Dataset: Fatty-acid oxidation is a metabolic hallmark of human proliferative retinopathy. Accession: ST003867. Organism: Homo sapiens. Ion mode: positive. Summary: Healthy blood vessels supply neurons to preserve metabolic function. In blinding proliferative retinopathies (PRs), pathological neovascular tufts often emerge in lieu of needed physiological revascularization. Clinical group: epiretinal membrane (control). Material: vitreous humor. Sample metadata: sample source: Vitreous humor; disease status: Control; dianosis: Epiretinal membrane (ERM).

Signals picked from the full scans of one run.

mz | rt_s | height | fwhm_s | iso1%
204.087 | 350 | 1.8e5 | 2 | -
116.071 | 350 | 1.6e5 | 2 | -
118.086 | 350 | 1.5e5 | 2 | -
233.190 | 350 | 1.4e5 | 4 | -
139.050 | 350 | 1.3e5 | 6 | -
262.038 | 350 | 4.5e5 | 6 | 13
182.048 | 350 | 4.0e5 | 4 | 9
188.054 | 350 | 1.8e5 | 4 | -
571.429 | 350 | 1.6e5 | 4 | 49
214.084 | 351 | 1.5e5 | 7 | -
358.368 | 351 | 1.4e5 | 4 | 23
256.263 | 351 | 1.3e5 | 5 | -
288.290 | 351 | 1.1e5 | 23 | -
184.985 | 352 | 3.4e5 | 2 | -
340.394 | 352 | 2.8e5 | 4 | 27
139.988 | 352 | 1.8e5 | 3 | -
202.216 | 352 | 2.2e5 | 3 | -
217.068 | 352 | 1.6e5 | 6 | -
165.113 | 353 | 5.4e5 | 19 | -
184.064 | 353 | 2.4e5 | 5 | -
230.190 | 353 | 1.5e5 | 3 | -
244.206 | 353 | 1.5e5 | 4 | -
170.092 | 353 | 1.2e5 | 4 | -
227.175 | 354 | 1.8e6 | 2 | 12
162.076 | 354 | 7.6e5 | 2 | -
203.052 | 354 | 5.5e5 | 2 | -
114.066 | 354 | 4.3e5 | 2 | -
258.279 | 354 | 3.7e5 | 4 | 14
144.065 | 354 | 2.5e5 | 2 | -
245.074 | 354 | 1.8e5 | 6 | -
180.087 | 354 | 1.5e5 | 3 | -
242.284 | 354 | 2.2e5 | 10 | 16
330.337 | 354 | 1.4e5 | 4 | -
144.982 | 355 | 1.9e6 | 6 | -
312.362 | 355 | 4.2e5 | 4 | 20
122.096 | 355 | 2.6e5 | 43 | -
430.389 | 355 | 2.1e5 | 4 | 24
186.222 | 355 | 4.6e5 | 17 | 14
200.237 | 355 | 3.0e5 | 4 | 15
272.258 | 355 | 1.8e5 | 4 | 18
557.413 | 355 | 1.1e5 | 8 | 71
266.075 | 356 | 1.6e6 | 4 | 9
244.093 | 356 | 1.3e6 | 4 | 9
124.087 | 356 | 7.2e5 | 20 | -
245.186 | 356 | 5.9e5 | 5 | 18
487.178 | 356 | 2.6e5 | 3 | 16
282.049 | 356 | 1.2e5 | 4 | -
141.000 | 356 | 1.3e6 | 3 | -
318.300 | 356 | 1.6e5 | 6 | 22
89.035 | 356 | 1.4e5 | 4 | -
117.091 | 357 | 1.0e6 | 6 | -
149.023 | 357 | 6.2e5 | 5 | -
252.243 | 357 | 2.1e5 | 4 | 16
340.259 | 357 | 1.7e5 | 4 | 21
214.084 | 357 | 1.6e5 | 14 | -
302.305 | 358 | 2.5e5 | 4 | 27
402.358 | 358 | 1.8e5 | 4 | 27
114.091 | 358 | 1.6e6 | 4 | -
388.254 | 358 | 4.3e5 | 6 | 19
284.331 | 358 | 3.9e5 | 4 | 22
184.986 | 358 | 1.5e5 | 3 | -
231.170 | 359 | 1.8e6 | 4 | 12
230.248 | 359 | 1.2e6 | 4 | 14
230.140 | 359 | 5.9e5 | 82 | 14
593.442 | 359 | 1.3e5 | 5 | 79
130.061 | 360 | 1.8e6 | 4 | 4
185.103 | 360 | 1.2e5 | 4 | -
141.000 | 360 | 1.2e6 | 15 | -
87.055 | 360 | 5.3e5 | 7 | -
290.269 | 360 | 4.9e5 | 4 | 14
152.043 | 360 | 2.5e5 | 3 | -
278.248 | 361 | 1.2e6 | 3 | 22
219.174 | 361 | 3.6e5 | 4 | 19
83.060 | 361 | 1.1e6 | 8 | -
117.091 | 361 | 9.3e5 | 2 | -
339.207 | 361 | 7.0e5 | 4 | 21
349.110 | 361 | 2.0e5 | 6 | 14
221.045 | 361 | 1.9e5 | 6 | -
274.274 | 362 | 1.9e6 | 3 | 14
171.149 | 362 | 1.8e6 | 3 | -
217.155 | 362 | 1.5e6 | 5 | 11
263.074 | 362 | 9.7e5 | 9 | 10
342.264 | 362 | 9.2e5 | 4 | 20
236.938 | 362 | 1.2e5 | 2 | -
244.227 | 362 | 1.2e5 | 4 | -
364.121 | 363 | 1.0e6 | 2 | -
87.055 | 363 | 6.1e5 | 8 | -
256.300 | 363 | 3.1e5 | 3 | 19
200.201 | 363 | 2.0e5 | 4 | 16
214.095 | 363 | 1.4e5 | 22 | -
579.426 | 363 | 1.3e5 | 12 | 60
215.093 | 364 | 2.1e6 | 34 | -
112.050 | 364 | 4.6e5 | 3 | -
188.152 | 364 | 3.9e5 | 3 | -
294.243 | 364 | 1.8e5 | 3 | 16
346.332 | 364 | 1.5e5 | 3 | -
251.075 | 364 | 1.4e5 | 5 | -
199.063 | 364 | 1.3e5 | 4 | -
89.060 | 364 | 2.1e6 | 9 | -
148.004 | 364 | 1.0e6 | 3 | -
420.015 | 364 | 2.3e5 | 5 | -
451.952 | 364 | 1.9e5 | 5 | -
795.059 | 364 | 1.1e5 | 4 | -
114.091 | 365 | 1.6e6 | 5 | -
117.091 | 365 | 1.1e6 | 5 | -
220.968 | 365 | 4.1e5 | 7 | -
258.108 | 365 | 3.4e5 | 4 | -
523.048 | 365 | 2.8e5 | 4 | -
127.021 | 365 | 2.5e5 | 4 | -
273.018 | 365 | 2.1e5 | 4 | -
773.077 | 365 | 2.1e5 | 3 | -
108.011 | 365 | 7.7e5 | 5 | -
251.037 | 365 | 4.1e5 | 4 | -
429.971 | 365 | 3.0e5 | 5 | -
398.033 | 365 | 2.7e5 | 4 | -
167.048 | 365 | 2.3e5 | 5 | -
261.994 | 365 | 1.2e5 | 8 | -
182.190 | 366 | 3.9e5 | 4 | 16
304.956 | 366 | 1.5e5 | 6 | -
171.149 | 366 | 1.6e6 | 4 | -
124.087 | 366 | 1.5e6 | 11 | -
280.090 | 367 | 2.3e5 | 5 | -
326.938 | 367 | 1.7e5 | 7 | -
316.982 | 367 | 1.5e5 | 7 | -
207.159 | 367 | 1.2e5 | 58 | -
203.052 | 367 | 1.4e6 | 2 | -
364.121 | 367 | 2.6e5 | 4 | -
381.079 | 367 | 1.5e5 | 6 | -
157.170 | 367 | 1.5e5 | 7 | -
169.986 | 368 | 8.6e5 | 8 | -
246.243 | 368 | 3.6e5 | 4 | 18
467.137 | 368 | 1.9e5 | 6 | 20
615.455 | 368 | 1.2e5 | 5 | 60
318.300 | 368 | 7.9e5 | 3 | 18
103.956 | 368 | 5.6e5 | 9 | -
200.092 | 368 | 1.4e5 | 4 | -
171.149 | 369 | 1.6e6 | 2 | -
83.060 | 369 | 1.2e6 | 4 | -
300.290 | 369 | 1.7e5 | 4 | -
184.170 | 369 | 1.1e5 | 5 | -
89.060 | 369 | 1.8e6 | 3 | -
215.139 | 370 | 1.4e5 | 6 | -
601.941 | 370 | 1.1e5 | 6 | -
101.071 | 370 | 7.9e5 | 8 | -
165.113 | 370 | 3.9e5 | 12 | -
585.271 | 370 | 1.4e5 | 4 | 37
124.087 | 371 | 1.7e6 | 9 | -
86.060 | 371 | 6.4e5 | 2 | 7
150.058 | 371 | 5.4e5 | 2 | -
172.956 | 371 | 2.9e5 | 10 | -
87.055 | 371 | 6.0e5 | 9 | 4
246.095 | 371 | 3.2e5 | 7 | -
244.079 | 371 | 3.2e5 | 6 | -
244.227 | 371 | 2.0e5 | 4 | -
299.306 | 371 | 1.7e5 | 3 | -
217.107 | 372 | 6.6e5 | 4 | -
149.023 | 372 | 6.6e5 | 21 | 10
189.123 | 372 | 2.5e5 | 4 | -
127.073 | 372 | 2.2e5 | 5 | -
103.956 | 372 | 2.1e6 | 5 | 2
141.959 | 372 | 1.7e6 | 14 | -
121.966 | 372 | 1.2e6 | 6 | 3
86.060 | 372 | 1.1e6 | 3 | 4
150.058 | 372 | 9.4e5 | 3 | 5
130.086 | 372 | 5.8e5 | 9 | -
131.962 | 372 | 2.5e5 | 6 | -
145.979 | 372 | 1.9e5 | 6 | -
601.439 | 372 | 1.2e5 | 6 | -
132.048 | 372 | 1.1e5 | 4 | -
369.384 | 373 | 1.8e6 | 3 | 22
233.915 | 373 | 1.3e5 | 6 | -
235.913 | 373 | 1.3e5 | 4 | -
133.960 | 373 | 1.2e5 | 5 | -
172.040 | 373 | 1.1e5 | 4 | -
118.065 | 374 | 9.3e5 | 11 | -
245.074 | 374 | 6.2e5 | 5 | 8
187.999 | 374 | 1.9e5 | 10 | -
214.095 | 374 | 1.1e5 | 6 | -
114.091 | 374 | 1.8e6 | 10 | -
117.091 | 374 | 1.1e6 | 10 | -
362.326 | 374 | 2.4e5 | 3 | 25
327.207 | 374 | 1.9e5 | 3 | 27
290.269 | 374 | 1.4e5 | 4 | -
83.060 | 375 | 1.0e6 | 5 | -
432.280 | 375 | 3.0e5 | 5 | 24
267.170 | 375 | 2.1e5 | 3 | -
184.985 | 375 | 1.3e5 | 6 | -
142.097 | 375 | 2.9e5 | 90 | -
218.211 | 376 | 6.7e5 | 3 | 9
272.258 | 376 | 1.8e5 | 4 | -
217.107 | 376 | 5.9e5 | 6 | -
112.050 | 376 | 4.3e5 | 4 | -
134.032 | 376 | 4.0e5 | 4 | -
262.091 | 376 | 2.2e5 | 5 | -
146.060 | 376 | 1.6e5 | 4 | -
152.128 | 376 | 1.2e5 | 71 | -
141.959 | 377 | 1.6e6 | 4 | -
205.050 | 377 | 2.1e5 | 3 | -
83.060 | 377 | 1.1e6 | 16 | -
271.274 | 377 | 3.6e5 | 3 | -
